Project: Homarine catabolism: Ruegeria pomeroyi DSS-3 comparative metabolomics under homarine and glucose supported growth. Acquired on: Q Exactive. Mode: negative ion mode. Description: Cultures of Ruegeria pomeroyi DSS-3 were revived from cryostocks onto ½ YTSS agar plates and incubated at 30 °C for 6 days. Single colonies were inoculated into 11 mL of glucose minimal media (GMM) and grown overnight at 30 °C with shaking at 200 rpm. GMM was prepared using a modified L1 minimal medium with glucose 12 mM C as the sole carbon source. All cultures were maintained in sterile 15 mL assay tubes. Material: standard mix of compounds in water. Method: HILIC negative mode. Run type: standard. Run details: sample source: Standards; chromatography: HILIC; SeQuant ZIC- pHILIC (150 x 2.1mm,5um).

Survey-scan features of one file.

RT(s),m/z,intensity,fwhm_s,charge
1471,198.0515,1.5e5,44,-
1471,88.0391,1.3e5,44,-
1471,128.0090,1.3e5,65,-
1471,225.0624,9.4e4,36,-
1471,145.0398,8.3e4,21,-
1471,142.0328,4.9e4,6,-
1471,97.0279,4.5e4,6,-
1472,126.0186,4.3e5,68,-
1472,116.0341,4.1e5,65,-
1472,127.0138,4.0e5,72,-
1472,84.0272,3.6e5,83,-
1472,115.0501,3.0e5,79,-
1472,140.0343,1.9e5,16,-
1472,90.0184,1.7e5,22,-
1472,142.0612,1.7e5,48,-
1472,77.0133,1.6e5,15,-
1472,132.0292,1.5e5,33,-
1472,85.9983,1.0e5,11,-
1472,119.0604,7.6e4,21,-
1472,125.0457,7.2e4,15,-
1472,68.9969,7.1e4,14,-
1472,229.0839,6.9e4,10,-
1472,205.0361,6.3e4,9,-
1472,125.0538,6.3e4,31,-
1472,266.0897,6.2e4,6,-
1473,105.0181,9.0e4,29,-
1473,73.0395,7.7e4,42,-
1473,208.0834,5.5e4,10,-
1474,156.9075,7.0e4,21,-
1474,190.9743,6.5e4,30,-
1474,101.0061,6.2e4,8,-
1474,226.0477,6.1e4,13,-
1475,144.0292,2.5e5,18,-
1475,196.0357,9.8e4,17,-
1475,211.0469,7.1e4,7,-
1475,229.0729,7.0e4,7,-
1475,121.0144,6.3e4,8,-
1476,121.0284,1.2e5,18,-
1477,97.0112,1.1e5,60,-
1477,158.0459,9.0e4,28,-
1477,234.0994,8.7e4,5,-
1477,127.9979,7.5e4,6,-
1477,64.0054,7.4e4,19,-
1477,166.0535,6.6e4,11,-
1477,222.0628,6.5e4,19,-
1479,279.0735,7.5e4,8,-
1479,123.9681,7.1e4,26,-
1479,211.0622,5.7e4,7,-
1479,152.0536,4.7e4,12,-
1480,156.0558,7.5e4,6,-
1480,70.0286,6.5e4,14,-
1480,143.0352,6.3e4,8,-
1482,216.0522,8.2e4,11,-
1482,136.0393,8.2e4,10,-
1482,259.0948,6.1e4,8,-
1482,92.0129,1.4e5,81,-
1482,106.0160,1.2e5,11,-
1482,260.0789,7.8e4,45,-
1483,69.0163,3.1e5,66,-
1483,61.0163,1.9e5,6,-
1483,239.0784,8.7e4,56,-
1483,251.0785,8.2e4,22,-
1483,224.0674,7.9e4,60,-
1483,255.2329,7.9e4,13,-
1483,162.0777,7.8e4,22,-
1483,63.9612,7.5e4,12,-
1483,197.0563,7.2e4,7,-
1483,181.0247,5.3e4,8,-
1484,130.0499,8.7e4,23,-
1484,237.0628,8.3e4,10,-
1484,134.0450,7.9e4,12,-
1484,140.0536,7.9e4,7,-
1484,161.0347,6.8e4,8,-
1484,194.0678,6.6e4,17,-
1484,146.0543,6.6e4,21,-
1485,84.0196,3.4e5,5,-
1485,61.0361,1.2e5,13,-
1485,139.0333,6.7e4,10,-
1485,152.0819,6.6e4,6,-
1485,228.0695,5.9e4,17,-
1485,111.0269,5.3e4,5,-
1486,103.0388,9.7e4,15,-
1486,131.0087,7.1e4,11,-
1488,195.0517,1.8e5,39,-
1488,91.0208,1.5e5,213,-
1488,161.0824,8.0e4,16,-
1488,206.9519,7.7e4,7,-
1488,172.0355,6.9e4,9,-
1488,134.0455,6.2e4,11,-
1489,61.0170,2.3e5,16,-
1489,142.0248,1.6e5,39,-
1489,142.0499,1.2e5,8,-
1489,61.9980,9.0e4,16,-
1489,141.0489,8.4e4,14,-
1489,110.0368,6.1e4,12,-
1490,79.0289,2.3e5,15,-
1490,80.0129,1.4e5,60,-
1490,181.0611,9.1e4,17,-
1490,151.0697,8.2e4,18,-
1490,179.0645,6.1e4,7,-
1490,75.0268,6.1e4,8,-
1490,114.0549,6.1e4,13,-
1491,128.0454,1.7e5,40,-
1491,206.0678,1.1e5,12,-
1491,246.0994,8.2e4,13,-
1491,265.0577,7.9e4,7,-
1491,223.0470,6.4e4,12,-
1491,169.0511,6.3e4,14,-
1492,117.0179,4.4e5,58,-
1492,180.0407,3.6e5,69,-
1492,166.0249,1.8e5,76,-
1492,183.0404,1.4e5,36,-
1492,61.0087,1.1e5,19,-
1492,181.0360,8.8e4,10,-
1492,64.0054,8.3e4,11,-
1492,193.0361,7.9e4,16,-
1493,138.0186,1.8e5,85,-
1493,140.0343,1.6e5,18,-
1493,94.0398,1.6e5,41,-
1493,204.0885,9.1e4,9,-
1493,153.0489,7.9e4,7,-
1493,184.0620,6.7e4,15,-
1493,82.0479,6.1e4,5,-
1493,134.9598,5.4e4,12,-
1493,142.0329,5.1e4,10,-
1494,131.0452,1.4e5,38,-
1494,123.0076,5.3e4,13,-
1494,189.0411,1.8e5,37,-
1494,61.0020,1.7e5,4,-
1494,173.0560,9.7e4,5,-
1494,216.0522,9.5e4,4,-
1494,139.0332,8.3e4,7,-
1494,119.0603,7.8e4,5,-
1494,250.0946,6.6e4,10,-
1494,140.0091,6.4e4,8,-
1495,123.0300,2.1e5,7,-
1496,112.0221,1.4e5,16,-
1496,185.0461,7.5e4,5,-
1497,61.0174,2.1e5,5,-
